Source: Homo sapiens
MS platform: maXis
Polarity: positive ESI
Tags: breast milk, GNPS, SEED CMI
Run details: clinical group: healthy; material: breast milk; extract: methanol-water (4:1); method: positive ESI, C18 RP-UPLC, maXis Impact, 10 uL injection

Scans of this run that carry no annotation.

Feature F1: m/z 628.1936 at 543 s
207.0300 (94); 223.0652 (520); 225.0447 (339); 266.9977 (199); 281.0479 (164); 285.0120 (391); 286.0092 (101); 299.0630 (776); 300.0643 (109); 303.0316 (122); 355.0723 (999); 356.0715 (364); 357.0650 (305); 359.0301 (288); 360.0301 (161); 361.0304 (111); 371.0998 (176); 373.0774 (171)

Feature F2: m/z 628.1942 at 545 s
167.0554 (128); 223.0634 (651); 224.0684 (123); 225.0457 (331); 266.9988 (224); 285.0096 (506); 299.0614 (634); 300.0604 (145); 301.0651 (155); 303.0166 (136); 355.0686 (999); 356.0724 (361); 357.0575 (181); 359.0292 (317); 371.0985 (158); 372.1023 (108); 373.0826 (156); 429.0864 (200)

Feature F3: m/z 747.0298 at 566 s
157.1187 (91); 175.1323 (121); 184.0737 (999); 233.1709 (95); 313.2072 (101); 331.2110 (147); 368.3378 (80); 389.2426 (89); 447.2909 (212); 503.3170 (80); 505.3208 (114); 561.3536 (106); 603.5354 (277); 605.5472 (493); 606.5555 (156); 607.5572 (83); 621.4190 (93); 739.5089 (77)

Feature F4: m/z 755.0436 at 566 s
117.0911 (127); 184.0743 (999); 233.1738 (80); 251.1861 (65); 313.2090 (50); 347.2443 (61); 367.3172 (154); 369.3471 (62); 389.2455 (160); 445.2772 (50); 448.2972 (62); 451.3590 (51); 505.3354 (50); 563.4072 (59); 621.4347 (82); 622.4301 (72); 679.4534 (105); 737.5056 (101)

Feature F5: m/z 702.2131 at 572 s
167.0552 (233); 184.0734 (956); 223.0645 (485); 225.0444 (321); 281.0531 (161); 285.0122 (285); 299.0621 (559); 303.0182 (122); 341.0154 (197); 355.0717 (999); 356.0709 (299); 357.0684 (128); 359.0286 (484); 360.0301 (193); 361.0269 (118); 371.0995 (269); 373.0828 (222); 429.0875 (228)

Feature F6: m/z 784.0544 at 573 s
124.9997 (38); 184.0734 (999); 185.0791 (55); 341.3066 (39); 601.5168 (38); 603.5288 (110)

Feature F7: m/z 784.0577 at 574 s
117.0908 (33); 175.1350 (36); 184.0735 (999); 448.2915 (32); 563.3802 (52); 602.5134 (31); 603.5338 (125); 679.4635 (35)

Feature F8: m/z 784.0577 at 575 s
86.0961 (47); 117.0927 (35); 157.1211 (30); 175.1341 (37); 184.0733 (999); 185.0789 (41); 233.1728 (34); 313.2140 (41); 447.2911 (30); 505.3383 (31); 563.3779 (35); 603.5328 (72); 621.4146 (42)

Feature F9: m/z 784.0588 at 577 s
123.1166 (33); 125.0001 (35); 157.1031 (61); 184.0738 (999); 291.2218 (33); 331.2078 (37); 389.2538 (60); 390.2495 (36); 447.2934 (62); 505.3357 (118); 563.3711 (40); 601.5123 (37); 603.5301 (90); 621.4200 (63); 679.4711 (56); 737.5002 (33)

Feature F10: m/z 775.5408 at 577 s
117.0930 (133); 125.0001 (74); 184.0736 (999); 233.1724 (83); 313.1989 (88); 333.0533 (44); 336.3400 (44); 355.0721 (46); 387.2374 (74); 430.7463 (43); 447.3004 (99); 563.3698 (86); 621.4146 (65); 633.5790 (350); 634.5757 (98); 635.5908 (51); 679.4631 (123); 680.4643 (60)

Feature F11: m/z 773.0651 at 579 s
95.0844 (89); 97.0633 (58); 157.1235 (55); 165.1685 (50); 175.1333 (70); 184.0739 (999); 268.2824 (54); 268.9568 (60); 293.2267 (53); 331.2073 (54); 367.2773 (52); 387.2260 (77); 389.2578 (112); 447.2810 (51); 503.3157 (64); 633.5809 (290); 634.5897 (237); 680.4509 (53)

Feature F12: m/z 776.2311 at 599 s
149.0426 (152); 167.0553 (186); 223.0628 (309); 225.0430 (320); 281.0511 (159); 285.0083 (296); 299.0638 (423); 300.0609 (133); 341.0187 (122); 355.0709 (999); 356.0702 (381); 357.0693 (143); 359.0296 (380); 360.0241 (154); 371.1003 (182); 372.1038 (143); 429.0947 (167); 445.1215 (130)

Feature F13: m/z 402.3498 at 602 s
107.0541 (60); 109.0605 (48); 110.0750 (75); 136.0526 (128); 137.0620 (672); 138.0666 (346); 147.1564 (50); 150.0674 (73); 163.0761 (117); 177.0908 (999); 192.1156 (56); 224.9600 (58); 281.9508 (80); 355.2149 (51)

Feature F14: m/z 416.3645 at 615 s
150.0677 (211); 151.0751 (999); 152.0803 (142); 164.0792 (47); 177.0891 (95); 178.0936 (34); 191.1089 (215); 192.1096 (57); 205.1245 (48); 416.3651 (239)

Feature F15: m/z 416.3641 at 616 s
123.0804 (40); 150.0675 (207); 151.0751 (999); 152.0800 (178); 177.0905 (75); 191.1065 (222); 416.3627 (194)
